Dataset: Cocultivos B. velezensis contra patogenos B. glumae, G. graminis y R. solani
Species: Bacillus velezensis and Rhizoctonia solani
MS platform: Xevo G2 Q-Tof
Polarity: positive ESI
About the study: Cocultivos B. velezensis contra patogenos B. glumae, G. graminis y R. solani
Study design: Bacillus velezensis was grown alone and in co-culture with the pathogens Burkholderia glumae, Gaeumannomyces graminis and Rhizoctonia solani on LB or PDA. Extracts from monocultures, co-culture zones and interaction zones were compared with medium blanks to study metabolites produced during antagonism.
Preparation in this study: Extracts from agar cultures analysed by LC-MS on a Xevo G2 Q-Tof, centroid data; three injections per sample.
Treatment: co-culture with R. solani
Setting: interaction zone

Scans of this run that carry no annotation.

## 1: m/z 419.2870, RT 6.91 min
m/z (Th): 91.0575 92.0617 92.0899 95.0602 112.0541 118.0685 121.0159 155.0781 171.0661 184.9523 189.0181 293.1426 333.1716 419.2842
I: 536 53 127 59 47 32 147 39 47 62 54 199 95 999

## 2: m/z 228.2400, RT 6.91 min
m/z (Th): 100.9647 103.9604 105.0748 116.1095 130.1261 132.0961 140.0486 142.1311 158.1565 167.0778 169.1027 183.0985 203.0782 228.2402
I: 69 72 65 289 129 67 65 60 134 81 81 62 69 999

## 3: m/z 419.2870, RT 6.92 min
m/z (Th): 91.0573 92.0615 121.0129 127.0353 129.0578 172.0739 184.9534 208.1326 293.1419 333.1622 333.1767 376.3210 411.3089 419.2845
I: 275 30 35 21 15 21 28 20 93 23 29 17 26 999

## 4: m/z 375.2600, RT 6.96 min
m/z (Th): 72.0846 109.0698 121.0256 125.0573 129.0411 150.1394 169.1024 171.0826 249.1102 271.2247 289.1474 333.2245 359.2722 375.2571
I: 44 126 42 49 39 55 42 44 42 60 91 41 57 999

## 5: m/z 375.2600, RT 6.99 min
m/z (Th): 98.0332 116.0569 129.0679 130.0567 143.0898 152.9243 166.9307 229.0855 248.1051 248.1280 249.1181 250.1197 260.0810 375.2599
I: 30 142 28 35 29 33 43 30 38 33 230 33 30 999

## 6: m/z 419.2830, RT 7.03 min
m/z (Th): 81.0770 114.0238 123.0786 142.0639 171.0685 174.0645 202.1645 221.1395 233.0898 238.1060 254.1665 293.1328 374.3081 419.2857
I: 33 31 40 39 37 35 31 37 36 114 33 41 37 999

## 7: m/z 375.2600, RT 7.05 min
m/z (Th): 85.1023 87.0484 88.0263 95.0475 105.0725 137.0461 147.1237 194.0573 218.1090 248.1056 252.9595 275.1284 333.2290 375.2579
I: 62 71 62 104 90 69 71 57 64 59 85 62 59 999

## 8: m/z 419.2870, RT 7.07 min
m/z (Th): 87.0432 88.0385 120.0459 132.0952 134.0955 135.0844 142.0659 149.1362 165.0065 185.0969 241.9962 341.1854 361.2104 419.2871
I: 306 65 59 63 88 61 73 80 69 61 71 63 69 999

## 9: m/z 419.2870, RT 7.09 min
m/z (Th): 69.0735 85.1047 111.0863 116.0564 119.0879 120.0862 149.0666 191.1284 215.1544 247.0888 263.0938 377.3062 402.9771 419.2819
I: 66 64 81 56 98 66 118 64 76 56 74 91 236 999

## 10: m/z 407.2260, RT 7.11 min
m/z (Th): 80.0558 131.0826 149.0607 159.1213 167.0891 167.9966 168.0981 169.0649 205.8958 210.1099 217.1370 223.0019 223.1510 407.2268
I: 59 61 63 55 65 83 57 59 63 67 59 67 107 999

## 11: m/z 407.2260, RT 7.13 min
m/z (Th): 111.0486 127.0908 163.0800 170.1022 183.0462 213.0838 238.9007 241.0862 259.0979 336.1510 336.8993 338.3534 347.1578 407.2309
I: 47 49 44 65 46 60 83 60 77 54 60 100 47 999

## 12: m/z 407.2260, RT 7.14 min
m/z (Th): 120.0855 143.0692 149.0581 161.1022 215.0753 217.0995 229.1243 259.1073 330.8201 338.8518 344.0513 349.2911 365.2051 407.2268
I: 33 23 137 24 27 27 24 30 24 24 34 23 23 999

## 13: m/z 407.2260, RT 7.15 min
m/z (Th): 89.0636 97.0709 107.0882 112.0776 116.0536 119.0900 123.9843 130.0653 185.0812 217.1210 259.0997 356.8720 365.8602 407.2241
I: 39 39 43 89 41 70 50 139 39 38 43 38 43 999

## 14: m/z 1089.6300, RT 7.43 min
m/z (Th): 199.1027 271.1550 551.3082 639.3691 1089.6306
I: 5 6 7 10 999

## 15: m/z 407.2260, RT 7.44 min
m/z (Th): 123.0744 133.0709 203.1069 216.1864 250.1262 251.1060 264.8101 272.8700 284.2505 305.9895 309.7978 402.1277 407.2247
I: 45 40 40 38 45 36 55 36 41 41 36 43 999

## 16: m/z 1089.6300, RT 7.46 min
m/z (Th): 479.2382 925.3167 1089.6293
I: 15 6 999

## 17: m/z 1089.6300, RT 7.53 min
m/z (Th): 315.1841 551.3016 639.3538 655.3436 959.4501 1089.6323
I: 6 7 7 6 7 999

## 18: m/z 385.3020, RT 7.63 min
m/z (Th): 92.0657 105.0774 109.1037 126.0498 129.0741 132.0948 146.1207 167.0572 169.1048 209.1310 209.8815 272.1505 287.8590 385.2987
I: 35 42 62 108 34 137 39 35 60 47 57 43 56 999

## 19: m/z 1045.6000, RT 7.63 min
m/z (Th): 199.0974 214.1229 273.1321 331.1789 405.2307 507.2795 611.3330 1045.6040
I: 5 5 5 6 5 5 5 999

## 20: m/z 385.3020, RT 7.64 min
m/z (Th): 81.0778 105.0744 116.0660 117.0693 121.0352 131.0967 143.0893 147.0888 181.1032 181.1616 287.8593 291.9214 307.8232 385.3000
I: 66 77 91 89 71 66 91 66 117 69 93 133 109 999

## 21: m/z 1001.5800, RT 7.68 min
m/z (Th): 271.1598 375.2055 463.2633 479.2544 551.3129 567.3093 1001.5735
I: 8 5 7 6 15 6 999

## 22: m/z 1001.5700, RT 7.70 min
m/z (Th): 199.0984 243.1288 271.1602 287.1492 331.1795 375.2033 463.2609 523.2850 551.3143 567.3005 595.3159 648.4838 1001.5785
I: 8 8 7 21 7 6 11 8 17 7 5 7 999

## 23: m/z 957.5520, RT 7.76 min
m/z (Th): 199.0989 200.1026 214.1228 243.1258 271.1571 287.1514 331.1770 419.2338 435.2276 507.2830 523.2810 957.5465
I: 6 8 6 10 10 10 8 16 7 15 9 999

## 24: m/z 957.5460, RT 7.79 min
m/z (Th): 155.0719 183.1042 184.1061 186.0850 199.1019 243.1252 271.1633 287.1560 331.1814 419.2312 435.2283 507.2821 523.2839 957.5508
I: 7 7 6 9 8 12 10 7 8 10 6 13 18 999

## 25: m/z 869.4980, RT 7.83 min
m/z (Th): 155.0712 199.0995 200.1075 214.1227 243.1263 259.1164 271.1597 287.1532 315.1835 331.1802 391.2048 419.2305 435.2285 869.4926
I: 11 16 10 7 20 8 7 10 9 13 8 24 15 999

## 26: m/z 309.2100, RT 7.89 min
m/z (Th): 109.0667 115.0531 118.0815 135.0439 146.0792 207.0926 209.8797 209.9717 210.8830 211.8781 227.8927 228.8897 229.0811 229.0999
I: 102 60 83 92 140 105 999 100 294 60 402 89 87 66

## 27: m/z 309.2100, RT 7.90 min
m/z (Th): 71.9357 97.0655 111.0284 146.0726 148.0730 184.1260 209.8788 210.8756 210.8904 227.8900 229.0716 229.0903 245.8962 265.0626
I: 48 76 66 73 83 86 999 72 64 261 48 123 134 80

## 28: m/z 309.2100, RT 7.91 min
m/z (Th): 91.0599 95.0875 96.9446 98.1105 129.0767 159.0828 161.0993 209.8767 227.8900 250.8945 252.9524 253.0625 265.0647 267.0047
I: 170 135 64 94 68 66 182 999 558 120 64 64 149 92

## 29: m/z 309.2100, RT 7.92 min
m/z (Th): 77.0412 99.0632 107.0892 120.9641 121.0718 142.1193 161.1008 162.1041 209.8765 210.8713 210.8912 227.8856 252.9546 266.0674
I: 99 42 78 72 53 47 154 42 999 72 93 243 50 40

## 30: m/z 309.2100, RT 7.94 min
m/z (Th): 71.0902 81.0700 92.0258 135.0555 156.1453 161.1025 192.0969 209.8771 210.8819 211.8779 227.8935 228.9022 229.8869 268.9120
I: 63 203 78 75 76 227 93 999 274 252 205 94 150 101

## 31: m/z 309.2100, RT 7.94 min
m/z (Th): 92.0367 135.0500 161.0992 177.0643 182.9424 192.8890 194.8679 209.8781 210.8785 211.8775 227.8909 228.9078 247.8896 295.1517
I: 118 224 125 179 123 287 123 999 330 118 863 142 80 128

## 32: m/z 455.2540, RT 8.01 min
m/z (Th): 81.0696 105.0731 131.0886 141.0722 146.9840 185.1844 251.1636 252.1776 260.9641 264.1558 373.3025 374.2748 375.2993 396.8534
I: 69 161 98 111 88 73 999 169 69 65 98 77 98 75

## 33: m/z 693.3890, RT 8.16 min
m/z (Th): 111.0445 112.0529 141.0569 142.0645 155.0721 156.0777 171.0681 200.1067 215.0969 230.1206 243.1266 259.1236 589.3160 693.3895
I: 31 38 17 64 108 24 126 25 17 15 68 38 20 999

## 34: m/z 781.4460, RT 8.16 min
m/z (Th): 111.0468 127.0407 137.1099 155.0735 183.1067 199.0919 200.1001 214.1221 235.0877 243.1262 259.1194 271.1441 331.1740 781.4454
I: 32 19 23 83 18 16 31 22 20 104 22 19 47 999

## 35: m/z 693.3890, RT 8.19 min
m/z (Th): 83.0072 98.0377 111.0468 112.0526 142.0629 155.0707 156.0770 171.0653 171.0958 243.1270 259.1253 498.2615 589.3165 693.3867
I: 13 28 27 63 77 122 15 80 18 43 41 13 19 999

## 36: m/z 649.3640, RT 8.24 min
m/z (Th): 98.0387 111.0460 127.0404 156.0855 186.0905 199.1015 215.0976 270.2927 305.9874 413.1996 428.2211 529.2643 545.2946 649.3620
I: 23 129 142 88 41 61 95 25 26 55 28 37 47 999

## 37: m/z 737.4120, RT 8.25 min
m/z (Th): 111.0467 127.0413 141.0501 142.0640 156.0784 171.0635 186.0898 199.0980 215.0955 271.1544 287.1521 541.2737 552.1717 737.4134
I: 47 40 42 39 30 26 29 59 39 26 104 32 24 999

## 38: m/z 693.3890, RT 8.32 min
m/z (Th): 98.0318 111.0444 112.0510 139.0756 142.0646 155.0733 171.0664 199.0975 200.1094 243.1256 245.0918 413.2017 497.2538 693.3897
I: 32 46 42 28 107 77 135 23 83 90 51 33 47 999

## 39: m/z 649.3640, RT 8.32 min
m/z (Th): 99.9562 111.0455 112.0533 127.0426 156.0803 171.0716 186.0901 199.1001 215.0945 413.2047 532.0446 545.3058 622.2678 649.3602
I: 29 82 24 138 107 40 93 74 107 31 45 31 34 999

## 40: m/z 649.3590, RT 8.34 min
m/z (Th): 98.0396 111.0457 127.0411 141.0552 156.0811 171.0636 186.0898 199.1010 215.0950 327.1549 413.1968 529.2659 545.2955 649.3630
I: 24 124 107 36 90 24 44 150 40 27 28 26 35 999

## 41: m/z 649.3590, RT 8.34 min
m/z (Th): 98.0372 111.0457 127.0407 142.0642 153.1482 156.0786 186.0903 199.0998 215.0994 413.1951 428.2197 544.2794 545.2924 649.3631
I: 43 137 145 48 71 119 67 61 95 40 49 38 37 999

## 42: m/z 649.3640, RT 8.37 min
m/z (Th): 111.0459 112.0522 127.0416 142.0636 156.0810 199.1030 215.0904 245.1369 270.2811 353.1573 428.2197 429.2358 545.2933 649.3587
I: 162 49 147 55 96 158 76 31 58 44 56 29 76 999

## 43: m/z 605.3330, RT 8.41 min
m/z (Th): 112.0540 142.0659 155.0737 171.0751 337.1704 366.9088 409.2087 413.2038 428.2189 429.2239 485.2339 500.2703 501.2677 605.3353
I: 138 120 106 228 75 73 140 108 87 85 234 71 156 999

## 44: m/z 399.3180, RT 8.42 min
m/z (Th): 91.0571 95.0922 107.0522 111.0489 127.0558 143.0873 174.1458 184.0644 184.0895 187.1487 232.8344 281.0444 343.8161 399.3206
I: 66 59 82 41 47 62 72 126 47 64 75 62 123 999

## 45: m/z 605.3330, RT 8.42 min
m/z (Th): 83.0154 98.0417 142.0679 155.0741 171.0749 337.1553 409.2081 413.1989 414.2038 428.2026 485.2431 500.2580 501.2793 605.3331
I: 96 66 88 67 118 89 153 102 71 99 109 103 137 999

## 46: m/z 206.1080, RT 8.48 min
m/z (Th): 72.0453 78.9898 100.0249 102.0409 105.0310 108.0108 109.0113 120.0501 120.9564 128.0577 140.9881 148.1053 165.0779 188.8894
I: 125 999 328 61 83 56 130 375 64 127 330 86 71 78

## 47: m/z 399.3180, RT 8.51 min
m/z (Th): 79.0585 86.1057 91.0564 101.0573 109.1036 125.0061 184.0808 198.0984 278.2804 290.1470 309.1303 310.7193 318.8754 399.3142
I: 76 59 51 67 42 47 78 40 50 98 44 104 160 999

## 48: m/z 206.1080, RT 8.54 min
m/z (Th): 72.0484 78.9865 84.0244 100.0247 120.0507 120.9609 140.9894 145.0774 146.0641 147.0621 148.0494 165.0697 176.0667 192.0633
I: 46 999 98 126 150 44 118 47 140 50 44 55 42 167

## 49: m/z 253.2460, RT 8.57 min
m/z (Th): 70.0314 88.0778 98.0640 99.0638 105.0760 117.0698 133.0641 154.1641 155.0879 175.1126 183.2011 191.0532 219.9262 238.1030
I: 65 53 999 113 141 58 60 62 69 164 55 58 113 67

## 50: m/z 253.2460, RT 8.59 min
m/z (Th): 81.0803 98.0627 99.0661 106.0636 109.0595 112.0786 119.0844 133.1083 145.1053 148.0956 157.1044 170.0617 179.0702 234.2267
I: 102 999 126 62 81 55 55 62 52 52 69 59 66 57

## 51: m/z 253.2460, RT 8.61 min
m/z (Th): 79.0544 98.0642 98.0915 132.0933 159.0811 182.0874 187.1122 218.9250 220.1367 224.0621 236.9305 239.0875
I: 206 999 155 63 46 59 52 46 46 46 48 48

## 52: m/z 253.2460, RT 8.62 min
m/z (Th): 62.9942 84.0831 91.0567 95.0562 98.0632 99.0688 111.1193 135.1090 138.9589 176.9933 191.9490 197.1003 200.9246 212.0678
I: 76 62 55 108 999 69 58 205 60 235 60 62 60 58

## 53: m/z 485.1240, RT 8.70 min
m/z (Th): 142.9448 173.1335 176.0882 199.9344 203.1504 208.1396 247.2087 292.3134 369.2451 384.2132 414.8353 432.0891 445.3419 485.1199
I: 999 194 349 201 325 201 240 387 232 302 302 201 209 705

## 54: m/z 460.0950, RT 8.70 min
m/z (Th): 207.0358 250.9477 252.9584 291.9735 292.9825 293.9878 294.9830 305.9899 306.9839 376.0691 377.0710 378.0631
I: 41 30 40 81 224 61 33 131 42 999 161 94

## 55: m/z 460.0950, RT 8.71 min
m/z (Th): 207.0393 252.9624 291.9738 292.9827 293.9871 294.9785 305.9902 334.0211 376.0686 377.0708 378.0670
I: 34 70 68 189 95 32 121 52 999 144 90

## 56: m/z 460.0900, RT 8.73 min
m/z (Th): 207.0379 252.9596 291.9720 292.9820 293.9875 294.9763 305.9895 320.0062 334.0241 376.0687 377.0729 378.0650
I: 33 42 35 184 95 40 130 31 36 999 126 110

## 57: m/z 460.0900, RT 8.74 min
m/z (Th): 252.9626 291.9713 292.9813 293.9840 305.9892 334.0232 376.0677 377.0698 378.0625
I: 42 37 187 125 164 45 999 168 120

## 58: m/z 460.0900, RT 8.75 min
m/z (Th): 220.9904 223.9500 252.9588 291.9744 292.9795 293.9870 305.9913 320.0063 334.0185 348.0741 376.0690 377.0703 378.0672
I: 43 33 63 64 225 114 145 37 44 36 999 142 109

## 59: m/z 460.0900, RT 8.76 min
m/z (Th): 252.9634 291.9701 292.9804 293.9859 305.9879 306.9930 320.0064 334.0190 342.0831 376.0678 377.0682 378.0680
I: 30 65 174 48 147 36 31 62 43 999 144 113

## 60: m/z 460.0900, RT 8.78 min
m/z (Th): 207.0426 252.9613 291.9495 291.9763 292.9806 293.9851 305.9875 306.9922 320.0026 334.0175 349.0625 376.0681 377.0713 378.0663
I: 42 74 38 54 218 105 158 83 59 60 40 999 146 85
